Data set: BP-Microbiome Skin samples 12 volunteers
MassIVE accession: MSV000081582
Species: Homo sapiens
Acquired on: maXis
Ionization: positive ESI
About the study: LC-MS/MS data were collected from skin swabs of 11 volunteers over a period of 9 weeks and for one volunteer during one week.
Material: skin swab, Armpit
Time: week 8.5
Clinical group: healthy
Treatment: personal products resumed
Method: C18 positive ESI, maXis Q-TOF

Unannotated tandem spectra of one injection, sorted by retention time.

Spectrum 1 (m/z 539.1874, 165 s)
25-100%: 123.047; 181.055; 261.087; 362.128; 469.112; 507.504; 539.189
5-25%: 207.126; 220.186; 225.092; 235.088; 238.063; 255.951; 326.258; 345.131; 380.972; 464.246; 465.172; 491.153; 498.493; 510.002; 525.139

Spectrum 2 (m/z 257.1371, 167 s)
25-100%: 119.971; 128.055; 129.067; 257.136
5-25%: 99.126; 111.079; 118.133; 129.976; 130.049; 133.086; 148.055; 169.102; 221.149; 223.098; 233.111; 237.220; 239.137; 239.144; 240.126; 241.143

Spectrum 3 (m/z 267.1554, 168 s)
25-100%: 249.111; 267.154
5-25%: 85.099; 131.082; 160.054; 160.090; 161.058; 167.069; 172.048; 174.063; 181.083; 187.076; 188.081; 189.099; 209.116; 217.088; 219.098; 237.119; 249.048; 249.144; 250.113; 251.114

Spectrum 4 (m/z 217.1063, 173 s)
25-100%: 155.073; 173.080; 217.104
5-25%: 80.950; 93.068; 111.043; 157.123; 169.069; 174.084; 183.098; 189.001; 199.133; 200.099

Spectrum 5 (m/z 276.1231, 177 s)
25-100%: 99.862; 111.081; 133.088; 135.050; 149.094; 198.136; 205.014; 223.131; 232.050; 236.025; 254.021; 257.260; 259.151
5-25%: 247.067

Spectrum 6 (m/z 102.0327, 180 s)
25-100%: 79.016; 88.023; 97.028; 100.033

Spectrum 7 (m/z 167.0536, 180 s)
25-100%: 105.964; 125.002; 131.933; 137.058; 149.051

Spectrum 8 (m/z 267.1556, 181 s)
25-100%: 267.156
5-25%: 167.102; 173.123; 194.936; 222.944; 247.057; 249.149
0-5%: 96.928; 142.001; 155.185; 191.097; 209.090; 249.108; 251.161

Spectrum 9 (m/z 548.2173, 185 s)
25-100%: 227.155; 237.150; 253.150; 285.127; 297.090; 307.113; 330.162; 398.888; 408.125; 419.126; 446.876; 452.178; 465.168; 467.228; 467.288; 487.231; 524.670; 526.990; 545.155; 545.297; 545.742; 548.210

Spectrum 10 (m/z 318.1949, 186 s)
25-100%: 125.094; 133.086; 155.096; 184.119; 185.977; 201.006; 227.055; 243.034; 245.040; 245.133; 246.037; 246.118; 250.970; 263.083; 267.165; 267.188; 279.047; 299.986; 301.085; 301.171; 316.059
5-25%: 309.974

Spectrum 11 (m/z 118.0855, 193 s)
25-100%: 108.529; 118.084
5-25%: 75.500; 80.564

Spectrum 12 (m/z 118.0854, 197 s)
25-100%: 118.086
5-25%: 99.041

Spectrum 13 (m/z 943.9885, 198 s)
25-100%: 282.148; 459.061; 544.991; 607.165; 637.163; 684.192; 796.196; 815.070; 823.474; 837.206; 906.709; 927.788; 927.975; 931.054; 943.991
5-25%: 316.982; 499.204; 748.157; 753.179; 824.730; 907.062; 907.236

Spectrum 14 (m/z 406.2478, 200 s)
25-100%: 89.056; 102.067; 124.078; 133.084; 134.090; 142.088; 146.098; 164.101; 175.098; 177.111; 186.117; 195.061; 209.079; 293.207; 321.033; 333.214; 357.129
5-25%: 178.111; 179.117; 181.080; 265.177; 352.247

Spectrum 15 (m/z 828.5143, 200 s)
25-100%: 133.087; 177.103; 254.922; 257.033; 265.079; 265.164; 359.120; 362.973; 390.881; 415.156; 445.142; 475.147; 479.651; 499.170; 508.100; 541.714; 559.284; 676.114; 690.660; 825.933; 825.969; 828.517

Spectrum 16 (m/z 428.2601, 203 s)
25-100%: 80.054; 89.062; 107.072; 131.067; 133.085; 155.096; 175.106; 177.112; 178.115; 186.115; 187.022; 191.064; 221.139; 243.152; 294.127; 317.180; 334.086; 347.077; 362.212; 376.265; 412.046
5-25%: 381.016

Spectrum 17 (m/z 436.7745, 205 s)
25-100%: 165.060; 167.064; 173.057; 177.110; 186.061; 187.068; 191.048; 193.084; 199.125; 211.100; 221.150; 235.104; 249.111; 250.115; 267.136; 270.094; 299.132; 323.088; 334.166; 406.151; 417.149; 435.244

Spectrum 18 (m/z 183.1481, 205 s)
25-100%: 156.139; 156.170; 159.969; 183.146
5-25%: 125.058; 125.987; 141.920; 141.957; 143.998; 151.067; 156.909; 157.083; 157.113; 157.135; 159.176; 160.969; 162.015; 165.002

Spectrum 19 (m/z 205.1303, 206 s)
25-100%: 80.946; 83.049; 143.097; 146.990; 151.067; 162.108; 165.994; 169.084; 177.018; 178.038; 203.060; 205.127
5-25%: 186.090

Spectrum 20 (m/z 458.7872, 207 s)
25-100%: 89.060; 106.941; 131.053; 133.066; 133.085; 146.093; 153.097; 177.120; 210.136; 221.140; 243.158; 271.134; 287.000; 295.096; 315.091; 315.154; 339.024; 361.066; 391.443; 397.137; 450.272; 458.782

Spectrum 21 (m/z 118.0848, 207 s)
25-100%: 118.086
5-25%: 107.021

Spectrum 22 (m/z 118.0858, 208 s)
25-100%: 118.086
5-25%: 107.515

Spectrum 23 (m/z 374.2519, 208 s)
25-100%: 253.859; 350.031; 374.251
5-25%: 113.057; 137.125; 153.132; 173.112; 195.136; 197.085; 205.008; 207.094; 217.003; 247.236; 251.168; 282.057; 315.179; 317.085; 328.113; 331.218; 337.203; 339.185; 339.676

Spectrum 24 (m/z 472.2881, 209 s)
25-100%: 87.045; 89.057; 117.086; 133.091; 155.096; 161.052; 164.109; 168.078; 177.111; 197.043; 199.125; 212.137; 221.138; 248.115; 266.158; 321.663; 364.076; 367.017; 375.001; 376.211; 411.126; 461.757

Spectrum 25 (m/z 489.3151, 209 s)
25-100%: 89.060; 98.076; 123.041; 124.082; 131.071; 133.084; 166.084; 177.114; 199.121; 210.115; 221.146; 232.127; 243.148; 247.101; 254.133; 345.955; 434.449; 450.287; 463.061; 472.288; 472.803; 481.287

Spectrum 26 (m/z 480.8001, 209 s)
25-100%: 89.058; 91.073; 134.090; 137.053; 151.045; 155.094; 155.889; 177.114; 183.063; 187.079; 199.120; 211.093; 221.133; 232.132; 239.141; 296.190; 313.065; 317.697; 351.196; 419.146; 461.168; 479.255

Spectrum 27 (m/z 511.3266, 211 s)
25-100%: 89.059; 133.085; 177.112; 210.116; 494.295; 494.800; 502.815; 503.314; 503.815; 505.287; 505.784; 511.328
5-25%: 122.094; 166.094; 179.117; 221.137; 230.155; 232.135; 276.155; 309.191; 318.199; 349.176

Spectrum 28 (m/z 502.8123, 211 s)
25-100%: 89.058; 113.060; 133.086; 135.107; 166.089; 172.919; 176.897; 177.112; 186.115; 195.120; 219.126; 221.136; 243.151; 274.180; 282.171; 327.201; 399.250; 459.292; 494.813; 499.204
5-25%: 353.213; 359.158

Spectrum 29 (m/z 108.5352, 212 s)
25-100%: 98.513
5-25%: 101.901

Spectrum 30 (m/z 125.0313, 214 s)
25-100%: 92.022; 102.029

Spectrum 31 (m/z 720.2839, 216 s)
25-100%: 181.048; 181.079; 182.093; 188.081; 199.056; 219.111; 226.081; 286.044; 287.137; 313.093; 319.098; 331.151; 332.174; 343.101; 355.044; 402.178; 445.666; 503.178; 657.210; 674.265; 676.564; 718.217

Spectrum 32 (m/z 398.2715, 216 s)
25-100%: 103.074; 147.103; 173.089; 205.148; 299.022; 359.048; 381.240; 398.270
5-25%: 97.026; 175.126; 193.078; 269.164; 290.144; 297.189; 355.207; 356.146; 358.954; 361.164; 380.849; 394.924; 396.181; 396.244

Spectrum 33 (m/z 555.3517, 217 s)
25-100%: 80.006; 80.944; 92.020; 97.996; 133.080; 168.111; 178.059; 181.048; 219.122; 279.104; 283.184; 287.684; 342.838; 345.109; 438.964; 460.195; 473.190; 547.346; 549.306; 549.823; 553.292; 553.329

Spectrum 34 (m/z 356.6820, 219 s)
25-100%: 79.054; 88.022; 104.104; 114.036; 155.007; 177.039; 179.048; 184.072; 208.103; 213.073; 230.125; 249.133; 249.165; 251.070; 253.036; 260.112; 268.173; 300.130; 315.084; 317.105; 321.165; 355.167

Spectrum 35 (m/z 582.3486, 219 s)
25-100%: 89.058; 107.052; 107.068; 134.084; 155.099; 167.071; 177.111; 187.114; 190.123; 195.103; 199.122; 211.064; 243.145; 265.138; 268.153; 292.921; 308.170; 353.222; 437.134; 548.487; 550.210; 576.691

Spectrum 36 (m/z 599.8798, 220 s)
25-100%: 125.060; 133.084; 139.106; 155.099; 184.119; 246.068; 266.142; 271.104; 282.692; 325.106; 369.719; 381.140; 407.262; 415.982; 418.146; 426.024; 513.785; 541.204; 591.290; 591.377; 593.933; 599.883

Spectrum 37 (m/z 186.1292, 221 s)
25-100%: 89.037; 99.063; 114.957; 142.990; 162.002; 163.115; 169.123; 181.126

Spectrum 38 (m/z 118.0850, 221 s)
25-100%: 118.086
5-25%: 113.962

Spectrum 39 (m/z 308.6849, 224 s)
25-100%: 97.099; 99.045; 107.043; 116.019; 121.103; 133.098; 162.027; 164.117; 175.108; 189.126; 220.163; 225.179; 233.084; 236.982; 241.159; 257.167; 270.277; 291.056; 292.176; 302.169; 307.164; 308.688

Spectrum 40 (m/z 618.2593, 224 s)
25-100%: 97.994; 308.100; 325.120; 337.101; 561.666; 592.514; 618.256
5-25%: 111.043; 209.082; 227.122; 231.079; 269.066; 299.180; 341.194; 373.966; 405.094; 437.146; 455.974; 536.945; 581.187; 596.222; 616.374

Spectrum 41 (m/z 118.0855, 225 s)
25-100%: 118.085
5-25%: 116.963; 118.116

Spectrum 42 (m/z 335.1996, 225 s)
25-100%: 83.089; 115.074; 116.015; 119.082; 143.092; 144.014; 145.011; 146.006; 157.158; 162.020; 163.023; 185.137; 195.011; 215.146; 243.136; 268.115; 278.035; 314.075; 317.137; 318.170; 320.164; 335.195

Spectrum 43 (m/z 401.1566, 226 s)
25-100%: 139.076; 162.022; 163.150; 204.118; 217.085; 219.134; 221.146; 241.030; 247.101; 251.070; 282.081; 291.097; 291.918; 321.067; 330.118; 333.196; 354.100; 357.021; 368.123; 383.196; 384.156; 401.151

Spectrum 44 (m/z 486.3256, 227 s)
25-100%: 103.076; 121.040; 140.067; 142.041; 160.095; 183.138; 198.898; 204.039; 262.120; 267.194; 297.193; 305.194; 340.094; 350.675; 397.112; 410.973; 412.090; 421.131; 467.267; 467.349; 468.260; 484.252

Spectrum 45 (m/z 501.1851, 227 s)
25-100%: 191.070; 209.128; 213.128; 254.053; 273.069; 302.107; 334.911; 375.078; 388.910; 415.248; 430.356; 441.160; 454.240; 481.299; 499.213
5-25%: 209.079; 275.126; 358.130; 381.132; 429.268; 431.156; 463.254

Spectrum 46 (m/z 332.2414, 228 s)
25-100%: 107.050; 121.057; 144.105; 149.059; 150.059; 222.028; 228.025; 266.901; 280.147; 287.071; 297.170; 332.241
5-25%: 104.134; 125.096; 156.048; 217.073; 243.102; 255.156; 282.949; 285.940; 299.091; 306.939

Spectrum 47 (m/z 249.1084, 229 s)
25-100%: 149.097; 171.042; 217.015; 249.106
5-25%: 163.148; 175.030

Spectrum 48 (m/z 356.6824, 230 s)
25-100%: 85.026; 99.077; 104.108; 105.108; 116.016; 139.151; 144.010; 162.024; 163.073; 177.167; 179.057; 184.073; 258.114; 268.163; 313.061; 356.685
5-25%: 102.878; 127.049; 185.075; 219.055; 318.037; 347.692

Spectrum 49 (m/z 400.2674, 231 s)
25-100%: 400.270
5-25%: 85.028; 101.062; 111.077; 119.082; 134.095; 145.056; 151.077; 161.133; 197.148; 199.027; 204.127; 210.112; 250.941; 257.161; 280.088; 346.059; 373.148; 381.221; 383.126; 383.227; 398.241

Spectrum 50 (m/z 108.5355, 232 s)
25-100%: 96.009; 97.512; 98.512
5-25%: 93.443

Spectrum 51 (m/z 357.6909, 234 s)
25-100%: 174.079; 184.072; 185.077; 354.258; 357.688
5-25%: 105.104; 116.015; 125.092; 147.075; 153.100; 155.024; 161.130; 163.072; 181.161; 227.152; 266.898; 279.233; 306.170; 323.181; 331.214; 339.240; 349.180

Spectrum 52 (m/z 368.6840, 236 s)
25-100%: 104.108; 133.095; 141.092; 155.109; 167.092; 184.071; 195.100; 198.147; 244.847; 252.149; 292.159; 314.146; 333.193; 351.218; 353.155; 368.686
5-25%: 105.109; 143.104; 184.113; 259.250; 331.189; 350.206

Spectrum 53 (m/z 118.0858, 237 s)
25-100%: 118.085
5-25%: 102.057

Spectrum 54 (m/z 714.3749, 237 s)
25-100%: 104.108; 130.076; 145.085; 184.070; 211.139; 223.087; 236.147; 259.061; 279.140; 316.932; 353.274; 369.226; 378.660; 560.202; 696.373; 714.372
5-25%: 125.033; 166.058; 182.157; 339.090; 364.220; 469.212

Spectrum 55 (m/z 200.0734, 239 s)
25-100%: 99.081; 110.055; 119.058; 149.994; 155.016; 167.041; 175.983; 180.001; 200.070
5-25%: 156.140; 183.135

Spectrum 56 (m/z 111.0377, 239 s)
25-100%: 79.015; 88.022; 96.012; 97.032; 99.013; 100.918

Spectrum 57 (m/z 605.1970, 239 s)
25-100%: 133.088; 151.082; 211.128; 245.077; 278.145; 283.177; 289.123; 315.172; 323.145; 324.938; 355.111; 369.689; 393.093; 405.190; 410.123; 502.675; 513.204; 517.080; 517.175; 531.450; 585.240; 605.192

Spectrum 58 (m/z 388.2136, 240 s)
25-100%: 267.193; 388.212
5-25%: 99.084; 123.030; 133.101; 135.082; 136.103; 137.055; 143.109; 155.106; 167.066; 179.040; 203.179; 231.778; 257.062; 268.194; 323.056; 342.106; 350.042; 369.117; 373.226; 379.651

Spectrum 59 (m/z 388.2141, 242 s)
25-100%: 99.081; 131.085; 169.012; 246.112; 249.182; 267.195; 267.223; 268.204; 388.212
5-25%: 91.056; 105.070; 133.104; 135.087; 137.095; 154.090; 165.124; 221.190; 223.131; 227.182; 231.177; 313.167; 369.268

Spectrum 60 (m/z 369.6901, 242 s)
25-100%: 104.106; 107.082; 109.098; 116.017; 149.131; 162.021; 167.105; 169.095; 184.074; 216.149; 239.083; 269.157; 331.221
5-25%: 105.072; 120.924; 175.153; 179.053; 187.150; 258.109; 292.108; 317.247; 369.689

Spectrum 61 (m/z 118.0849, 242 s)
25-100%: 118.086
5-25%: 96.719

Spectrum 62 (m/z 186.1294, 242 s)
25-100%: 75.026; 93.036; 95.015; 103.993; 123.118; 144.002; 151.111; 163.112; 163.130; 164.124; 169.985; 181.128
5-25%: 150.872; 169.157

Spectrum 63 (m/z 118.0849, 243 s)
25-100%: 118.085
5-25%: 117.068; 118.034; 118.112
